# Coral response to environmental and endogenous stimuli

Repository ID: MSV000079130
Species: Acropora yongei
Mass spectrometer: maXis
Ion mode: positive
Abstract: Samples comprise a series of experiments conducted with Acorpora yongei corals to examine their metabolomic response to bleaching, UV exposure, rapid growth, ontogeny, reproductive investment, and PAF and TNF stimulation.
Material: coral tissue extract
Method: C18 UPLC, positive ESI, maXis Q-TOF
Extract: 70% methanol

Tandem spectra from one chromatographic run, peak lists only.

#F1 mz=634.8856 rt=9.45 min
{"data": [[158.968, 40.5], [166.196, 21.7], [226.952, 100.0], [279.220, 17.5], [294.942, 24.6], [312.184, 18.4], [327.923, 17.2], [524.820, 20.7], [525.915, 17.5], [542.886, 21.7]]}

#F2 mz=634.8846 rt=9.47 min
{"data": [[106.076, 15.8], [158.961, 20.8], [226.952, 100.0], [265.187, 16.9], [267.146, 16.6], [349.262, 16.1], [387.288, 14.2], [479.118, 14.8], [533.452, 15.3], [588.592, 14.5]]}

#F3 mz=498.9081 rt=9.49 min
{"data": [[90.978, 19.8], [158.963, 100.0], [208.951, 18.2], [209.080, 18.2], [226.952, 31.0], [230.089, 19.2], [230.932, 18.2], [308.177, 19.5], [471.836, 17.6], [495.575, 17.9]]}

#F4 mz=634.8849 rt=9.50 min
{"data": [[158.962, 15.6], [226.952, 100.0], [265.177, 13.3], [267.161, 14.8], [294.936, 19.0], [336.931, 14.8], [362.935, 24.7], [421.228, 13.3], [429.304, 14.1], [489.277, 13.1]]}

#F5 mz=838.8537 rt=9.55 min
{"data": [[184.070, 46.4], [211.094, 17.3], [226.950, 100.0], [233.179, 18.3], [243.937, 18.0], [244.927, 19.2], [362.930, 43.2], [430.911, 41.7], [636.007, 17.0], [748.856, 19.2]]}

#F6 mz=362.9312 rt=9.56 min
{"data": [[109.098, 40.8], [111.084, 32.5], [119.085, 36.3], [124.086, 43.3], [150.123, 36.3], [158.963, 100.0], [190.125, 36.3], [226.948, 71.3], [230.065, 42.0], [289.777, 42.0]]}

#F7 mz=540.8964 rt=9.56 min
{"data": [[158.963, 16.7], [181.091, 17.0], [200.952, 100.0], [201.954, 17.0], [220.901, 21.3], [226.951, 15.0], [256.163, 20.0], [269.127, 15.7], [301.071, 16.7], [539.201, 22.3]]}

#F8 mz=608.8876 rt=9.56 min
{"data": [[129.982, 13.9], [135.004, 16.3], [200.953, 100.0], [203.073, 13.6], [237.077, 13.4], [243.969, 15.1], [336.927, 13.9], [525.440, 15.8], [606.373, 15.6], [607.226, 13.6]]}

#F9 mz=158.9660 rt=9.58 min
{"data": [[105.057, 13.1], [120.077, 15.7], [145.078, 8.1], [146.083, 100.0], [156.072, 15.4]]}

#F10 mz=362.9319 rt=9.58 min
{"data": [[121.065, 88.1], [149.028, 100.0], [158.964, 70.2], [165.135, 70.2], [179.147, 71.7], [206.903, 68.7], [230.060, 85.1], [240.059, 77.6], [251.091, 80.6], [305.219, 70.2]]}

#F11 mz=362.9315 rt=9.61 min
{"data": [[149.022, 22.2], [158.965, 100.0], [221.116, 22.6], [226.951, 52.4], [265.138, 27.8], [303.198, 23.0], [305.207, 22.6], [333.274, 21.8], [361.162, 26.2], [361.250, 37.7]]}

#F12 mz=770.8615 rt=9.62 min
{"data": [[158.966, 14.0], [184.072, 47.5], [185.070, 13.3], [212.101, 13.8], [226.951, 100.0], [283.147, 15.6], [331.195, 14.0], [362.929, 22.7], [395.896, 13.8], [430.912, 32.9]]}

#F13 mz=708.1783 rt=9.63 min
{"data": [[217.946, 30.4], [226.948, 37.0], [228.955, 32.6], [243.947, 28.2], [245.955, 28.2], [254.101, 26.4], [265.978, 31.7], [336.918, 29.9], [353.253, 26.4], [708.172, 100.0]]}

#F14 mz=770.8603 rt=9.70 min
{"data": [[123.948, 19.5], [158.964, 29.0], [184.074, 61.2], [226.951, 100.0], [268.958, 17.3], [362.928, 35.8], [420.893, 17.9], [430.911, 24.1], [431.944, 17.6], [542.852, 19.2]]}

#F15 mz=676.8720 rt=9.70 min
{"data": [[158.962, 18.7], [200.952, 100.0], [226.950, 32.7], [290.885, 15.8], [308.918, 17.2], [311.126, 15.5], [336.923, 43.6], [404.909, 27.5], [439.254, 19.0], [550.366, 16.1]]}

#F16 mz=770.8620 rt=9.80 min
{"data": [[158.963, 28.5], [184.078, 19.4], [226.950, 100.0], [227.957, 22.3], [294.943, 30.1], [362.923, 34.5], [363.948, 19.4], [381.295, 27.0], [430.906, 57.0], [433.069, 20.7]]}

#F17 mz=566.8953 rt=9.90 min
{"data": [[158.964, 71.2], [226.952, 100.0], [227.956, 21.9], [237.067, 14.1], [294.933, 19.8], [390.302, 12.6], [434.898, 15.2], [481.185, 14.1], [564.386, 16.4], [565.313, 13.6]]}

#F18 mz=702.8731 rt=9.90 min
{"data": [[158.963, 30.8], [221.152, 14.9], [226.951, 100.0], [294.945, 31.3], [362.926, 37.6], [382.836, 14.4], [430.918, 20.8], [521.827, 14.2], [572.866, 16.9], [576.435, 13.9]]}

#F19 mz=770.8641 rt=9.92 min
{"data": [[104.105, 19.7], [158.963, 46.1], [226.949, 100.0], [227.954, 26.8], [294.941, 20.7], [362.921, 69.9], [430.901, 36.8], [431.840, 20.7], [479.854, 20.4], [767.569, 22.1]]}

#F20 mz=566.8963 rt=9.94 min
{"data": [[124.054, 8.3], [150.128, 9.0], [158.964, 75.0], [179.082, 8.3], [216.937, 9.6], [226.953, 100.0], [227.958, 14.1], [228.965, 13.0], [294.942, 12.5], [307.214, 8.3]]}

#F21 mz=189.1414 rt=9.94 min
{"data": [[118.967, 19.5], [134.096, 73.8], [135.103, 23.0], [145.091, 19.3], [148.111, 29.6], [149.120, 100.0], [150.123, 20.7], [173.105, 27.3], [175.118, 32.2], [175.139, 19.5]]}

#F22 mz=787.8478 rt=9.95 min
{"data": [[135.001, 18.4], [212.940, 17.5], [226.952, 100.0], [243.947, 24.0], [263.079, 18.7], [349.210, 18.4], [362.929, 22.5], [430.915, 23.4], [447.918, 21.9], [729.483, 22.2]]}

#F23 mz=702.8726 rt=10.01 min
{"data": [[158.962, 28.9], [216.927, 17.7], [226.953, 100.0], [227.953, 29.5], [242.928, 17.1], [294.939, 41.9], [331.986, 20.9], [362.927, 35.4], [430.904, 26.9], [436.307, 16.8]]}

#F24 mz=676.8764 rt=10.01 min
{"data": [[134.998, 20.2], [158.962, 21.6], [200.952, 96.9], [226.953, 22.3], [336.927, 100.0], [404.914, 61.6], [405.907, 21.2], [472.899, 34.9], [540.893, 44.9], [576.890, 17.8]]}

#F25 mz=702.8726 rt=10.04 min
{"data": [[90.973, 13.6], [135.006, 27.4], [158.965, 39.3], [178.061, 13.6], [226.951, 100.0], [227.955, 16.5], [279.190, 14.3], [286.965, 13.6], [313.035, 14.3], [362.930, 21.6]]}

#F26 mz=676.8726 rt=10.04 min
{"data": [[153.053, 12.9], [174.124, 13.3], [184.973, 14.6], [200.954, 100.0], [226.951, 19.2], [265.965, 21.4], [268.934, 14.6], [294.932, 14.2], [336.931, 15.5], [511.312, 13.5]]}

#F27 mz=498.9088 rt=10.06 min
{"data": [[123.038, 16.9], [158.964, 100.0], [225.069, 16.3], [226.953, 72.9], [227.969, 24.3], [238.124, 22.0], [241.211, 17.9], [275.962, 16.0], [349.171, 16.3], [431.235, 16.0]]}

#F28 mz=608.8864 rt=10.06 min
{"data": [[125.062, 19.0], [158.964, 16.7], [161.023, 19.3], [200.952, 100.0], [226.952, 23.4], [252.865, 17.2], [303.190, 15.4], [336.921, 34.2], [547.822, 16.7], [607.193, 18.0]]}

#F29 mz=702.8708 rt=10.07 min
{"data": [[158.966, 15.0], [216.923, 15.4], [226.949, 100.0], [265.115, 15.9], [270.980, 12.2], [294.939, 32.5], [295.943, 12.4], [362.934, 52.3], [600.859, 12.2], [699.613, 13.5]]}

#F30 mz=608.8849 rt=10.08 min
{"data": [[121.064, 13.1], [166.133, 14.2], [200.951, 100.0], [201.957, 13.8], [226.947, 13.3], [252.966, 11.4], [336.922, 21.2], [497.386, 17.5], [571.516, 11.6], [605.491, 11.8]]}

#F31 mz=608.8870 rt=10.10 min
{"data": [[173.126, 17.6], [200.952, 100.0], [226.950, 27.7], [242.936, 17.6], [243.942, 24.8], [268.956, 16.7], [336.933, 19.9], [371.357, 19.0], [422.175, 18.7], [443.920, 19.3]]}

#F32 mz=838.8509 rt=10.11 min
{"data": [[158.965, 21.4], [226.951, 100.0], [294.939, 46.9], [362.930, 52.1], [430.917, 60.2], [498.892, 28.2], [555.475, 19.4], [566.895, 26.9], [708.406, 21.8], [821.359, 20.8]]}

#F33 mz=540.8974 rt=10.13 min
{"data": [[129.988, 13.3], [158.965, 34.7], [200.952, 100.0], [226.952, 10.3], [263.128, 11.5], [332.876, 15.2], [336.936, 12.0], [379.915, 11.3], [469.369, 11.7], [538.435, 11.3]]}

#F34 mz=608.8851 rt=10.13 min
{"data": [[158.963, 21.5], [200.862, 17.9], [200.953, 100.0], [201.959, 19.2], [211.104, 17.6], [226.952, 18.2], [259.929, 19.2], [273.148, 17.9], [336.927, 35.5], [607.339, 19.5]]}

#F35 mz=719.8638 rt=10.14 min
{"data": [[158.963, 21.6], [226.953, 100.0], [243.945, 27.0], [294.944, 20.8], [310.941, 47.0], [311.924, 17.2], [329.959, 14.9], [362.927, 22.9], [363.300, 14.1], [364.922, 14.1]]}

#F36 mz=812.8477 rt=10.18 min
{"data": [[151.136, 21.2], [158.964, 29.0], [200.956, 28.4], [226.951, 100.0], [294.951, 29.3], [295.958, 22.3], [336.927, 29.9], [340.977, 19.4], [369.888, 20.3], [404.916, 36.2]]}

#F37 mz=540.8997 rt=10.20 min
{"data": [[86.003, 12.9], [135.001, 14.3], [161.081, 12.9], [200.952, 100.0], [230.930, 16.8], [244.223, 14.3], [270.981, 13.3], [391.211, 13.5], [505.304, 12.9], [510.812, 17.8]]}

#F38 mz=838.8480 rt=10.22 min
{"data": [[184.072, 18.4], [218.927, 17.7], [226.951, 85.1], [294.933, 29.7], [305.180, 19.3], [362.925, 90.8], [393.295, 31.0], [430.916, 100.0], [431.916, 24.7], [524.828, 18.0]]}

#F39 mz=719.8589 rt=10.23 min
{"data": [[191.926, 18.1], [226.952, 100.0], [243.940, 50.7], [307.169, 19.1], [321.243, 18.8], [378.908, 20.1], [379.921, 29.5], [404.901, 18.8], [650.457, 20.1], [674.521, 20.1]]}

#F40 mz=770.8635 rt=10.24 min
{"data": [[107.968, 16.8], [158.963, 16.0], [216.924, 22.9], [226.953, 100.0], [294.944, 23.7], [362.933, 48.3], [364.936, 16.3], [425.275, 18.9], [430.921, 25.6], [431.903, 17.3]]}

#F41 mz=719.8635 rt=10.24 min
{"data": [[174.944, 22.7], [200.948, 21.7], [203.113, 19.7], [226.954, 100.0], [243.942, 30.4], [331.182, 19.1], [388.849, 19.7], [401.245, 20.1], [621.878, 22.7], [646.778, 21.0]]}

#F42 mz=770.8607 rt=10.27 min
{"data": [[90.974, 16.0], [148.937, 16.2], [226.951, 100.0], [227.973, 16.0], [294.942, 23.1], [336.917, 15.4], [362.927, 67.8], [429.218, 16.0], [430.912, 37.2], [551.388, 15.4]]}

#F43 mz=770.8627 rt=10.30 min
{"data": [[158.965, 33.4], [218.923, 28.8], [226.952, 100.0], [264.934, 17.9], [294.936, 38.6], [323.153, 21.0], [362.862, 19.6], [362.929, 72.6], [429.296, 19.3], [430.911, 23.1]]}

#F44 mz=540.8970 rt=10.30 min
{"data": [[177.093, 18.3], [200.954, 100.0], [201.962, 18.6], [249.186, 18.0], [266.992, 17.7], [270.981, 18.0], [304.158, 21.0], [341.189, 16.6], [347.197, 17.2], [539.322, 17.5]]}

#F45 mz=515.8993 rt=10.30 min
{"data": [[106.950, 17.3], [107.963, 16.7], [158.963, 28.8], [226.952, 100.0], [227.957, 16.4], [237.113, 19.1], [243.944, 69.4], [345.204, 16.7], [381.294, 15.8], [513.301, 15.1]]}

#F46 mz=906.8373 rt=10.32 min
{"data": [[158.971, 29.8], [216.928, 17.5], [226.950, 100.0], [294.940, 21.3], [313.172, 17.5], [362.924, 44.2], [379.936, 16.2], [430.916, 50.9], [498.904, 40.6], [634.885, 15.7]]}

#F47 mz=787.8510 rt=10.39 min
{"data": [[158.961, 35.5], [200.948, 32.9], [226.949, 100.0], [243.936, 25.4], [294.933, 31.9], [304.973, 24.1], [310.927, 22.5], [378.915, 30.0], [394.890, 22.8], [447.900, 26.0]]}

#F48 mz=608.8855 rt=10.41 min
{"data": [[158.961, 33.8], [179.114, 18.1], [200.953, 100.0], [226.949, 23.4], [270.971, 14.4], [294.931, 15.6], [336.926, 25.4], [340.906, 16.6], [353.151, 16.4], [607.365, 16.9]]}

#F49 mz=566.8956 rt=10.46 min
{"data": [[90.977, 8.9], [158.965, 43.9], [159.963, 9.4], [226.951, 100.0], [227.956, 9.1], [229.006, 10.1], [294.934, 11.7], [563.319, 8.7], [564.411, 8.7], [565.357, 13.0]]}

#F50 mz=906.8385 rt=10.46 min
{"data": [[158.958, 15.2], [226.949, 30.9], [227.953, 16.5], [294.941, 23.0], [362.925, 24.8], [430.908, 100.0], [436.869, 15.2], [478.828, 14.9], [498.900, 29.6], [566.880, 18.7]]}

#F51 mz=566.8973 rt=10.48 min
{"data": [[158.963, 100.0], [158.986, 11.5], [226.951, 97.2], [227.949, 12.7], [249.122, 10.2], [251.074, 11.2], [252.874, 10.8], [294.940, 19.7], [372.158, 10.2], [398.864, 10.4]]}

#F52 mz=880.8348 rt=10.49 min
{"data": [[123.938, 26.4], [158.965, 24.3], [226.953, 100.0], [404.917, 36.0], [412.866, 21.6], [430.933, 21.6], [439.147, 21.6], [472.894, 28.8], [540.899, 24.3], [566.891, 22.6]]}

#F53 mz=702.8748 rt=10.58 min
{"data": [[158.966, 9.7], [226.951, 100.0], [294.935, 25.1], [295.860, 7.9], [320.247, 8.9], [326.168, 8.2], [362.928, 29.9], [430.909, 8.6], [598.820, 8.3], [670.924, 8.0]]}

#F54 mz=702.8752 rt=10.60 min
{"data": [[135.005, 8.2], [158.963, 9.7], [162.996, 7.0], [200.956, 8.5], [226.950, 100.0], [294.937, 19.7], [362.923, 19.8], [430.911, 8.3], [443.995, 8.0], [498.901, 7.8]]}

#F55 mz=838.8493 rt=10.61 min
{"data": [[158.960, 27.7], [214.960, 22.0], [226.950, 100.0], [294.938, 38.3], [336.938, 26.5], [362.927, 77.1], [363.926, 33.7], [430.913, 95.8], [566.900, 28.6], [608.889, 20.5]]}

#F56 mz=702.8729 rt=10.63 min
{"data": [[158.964, 26.1], [226.953, 100.0], [227.952, 8.3], [294.942, 22.3], [339.254, 8.9], [362.926, 34.9], [411.192, 8.0], [594.847, 8.0], [645.487, 7.6], [700.494, 8.1]]}

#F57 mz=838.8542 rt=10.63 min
{"data": [[158.965, 15.4], [226.951, 100.0], [227.955, 14.7], [362.927, 88.3], [363.933, 21.0], [430.915, 61.5], [498.908, 26.8], [566.882, 15.7], [614.845, 14.9], [683.518, 16.0]]}

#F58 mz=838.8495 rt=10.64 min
{"data": [[158.966, 20.7], [173.077, 18.7], [226.953, 100.0], [294.938, 42.9], [304.023, 19.7], [362.926, 80.0], [430.918, 65.6], [431.920, 19.3], [498.899, 47.9], [634.875, 19.7]]}

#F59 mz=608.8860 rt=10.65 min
{"data": [[129.982, 10.2], [134.999, 12.3], [158.963, 12.5], [200.955, 100.0], [226.953, 27.6], [227.960, 11.2], [268.950, 14.5], [336.923, 33.1], [375.253, 11.7], [607.381, 11.5]]}

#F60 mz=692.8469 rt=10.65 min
{"data": [[200.952, 33.2], [216.923, 32.9], [221.116, 19.5], [226.951, 100.0], [284.916, 17.2], [294.935, 20.1], [336.929, 28.0], [353.916, 21.0], [405.846, 18.7], [689.896, 22.4]]}
